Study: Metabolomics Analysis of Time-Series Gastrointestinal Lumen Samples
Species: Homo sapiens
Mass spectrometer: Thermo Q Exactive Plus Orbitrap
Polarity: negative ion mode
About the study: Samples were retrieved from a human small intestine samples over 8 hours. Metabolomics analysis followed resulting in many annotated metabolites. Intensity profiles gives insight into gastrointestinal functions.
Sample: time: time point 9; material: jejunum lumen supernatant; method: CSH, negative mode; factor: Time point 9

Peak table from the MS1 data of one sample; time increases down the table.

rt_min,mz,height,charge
5.77,894.6318,1.6e5,-
5.78,269.2478,1.1e5,-
5.78,214.1269,8.7e4,-
5.79,236.9703,1.0e5,-
5.79,268.9005,9.7e4,-
5.79,276.9421,8.5e4,-
5.79,314.9267,2.5e5,-
5.79,138.0180,1.0e5,-
5.81,142.0395,1.1e5,-
5.81,381.0081,1.1e5,-
5.82,211.2252,2.5e5,-
5.82,626.3355,1.3e5,-
5.82,627.3392,1.1e5,-
5.82,242.9843,1.0e5,-
5.84,135.0341,2.3e5,-
5.85,561.4872,2.4e5,-
5.87,213.0890,1.7e5,-
5.87,212.1096,1.2e5,-
5.87,562.4910,1.0e5,-
5.89,137.0259,1.1e5,-
5.89,508.3477,1.1e5,-
5.89,477.3908,1.1e5,-
5.90,288.9077,2.4e5,-
5.90,135.0343,2.3e5,-
5.90,211.2264,1.9e5,-
5.90,232.9781,1.6e5,-
5.91,574.4955,5.2e5,1
5.91,571.4959,3.0e5,1
5.91,595.5402,1.9e5,-
5.91,491.3759,1.1e5,-
5.91,598.5152,1.1e5,-
5.91,322.8929,8.7e4,-
5.92,146.0232,1.0e5,-
5.93,598.5401,2.3e5,-
5.93,226.0896,1.1e5,-
5.93,573.4933,9.9e4,-
5.93,129.0905,9.3e4,-
5.94,135.0343,2.2e5,-
5.94,116.9708,2.0e5,-
5.94,211.0660,9.6e4,-
5.95,486.8980,1.2e5,-
5.95,370.8672,1.0e5,-
5.95,366.9923,1.0e5,-
5.96,651.4743,2.6e5,1
5.96,213.0887,1.6e5,-
5.96,213.0149,7.9e4,-
5.96,396.9293,1.5e5,-
5.96,334.1055,1.2e5,-
5.97,890.6382,2.8e5,1
5.97,279.2319,1.8e5,-
5.97,220.0190,1.2e5,-
5.99,215.0810,1.2e5,-
5.99,135.0343,2.3e5,-
6.00,449.3109,4.6e5,-
6.00,492.3605,3.7e5,-
6.00,590.4997,3.6e5,-
6.00,284.2666,2.0e5,-
6.00,213.0888,1.7e5,-
6.00,605.4778,1.3e5,-
6.00,619.4602,1.2e5,-
6.01,598.5311,7.9e5,-
6.01,676.5221,4.8e5,-
6.01,298.1290,2.3e5,-
6.01,137.0260,1.7e5,-
6.01,577.4129,1.7e5,-
6.01,276.9422,1.4e5,-
6.01,434.3373,1.4e5,-
6.01,910.5098,1.4e5,-
6.01,587.4711,7.7e4,-
6.01,635.5333,7.3e4,-
6.01,316.1029,1.8e5,-
6.01,382.9137,1.5e5,-
6.02,379.2670,1.2e5,-
6.03,212.0516,2.5e5,-
6.03,212.0993,2.5e5,-
6.03,143.0196,1.3e5,-
6.03,593.5244,3.1e5,1
6.03,212.0470,1.9e5,-
6.03,624.5190,1.8e5,-
6.03,226.0898,1.2e5,-
6.03,599.5334,7.5e4,-
6.04,358.1500,7.4e5,1
6.04,433.3339,5.5e5,-
6.04,378.2747,5.2e5,-
6.04,293.1748,4.5e5,1
6.04,465.4661,4.1e5,1
6.04,710.5014,3.9e5,1
6.04,152.6348,3.0e5,-
6.04,419.3183,2.9e5,-
6.04,615.5206,2.3e5,-
6.04,661.5032,2.3e5,-
6.04,393.2943,2.2e5,-
6.04,634.5511,2.0e5,-
6.04,146.6239,1.8e5,-
6.04,692.5419,1.6e5,-
6.04,152.6386,1.6e5,-
6.04,230.0479,1.5e5,-
6.04,404.8956,1.4e5,-
6.04,152.8859,1.3e5,-
6.04,146.6272,1.0e5,-
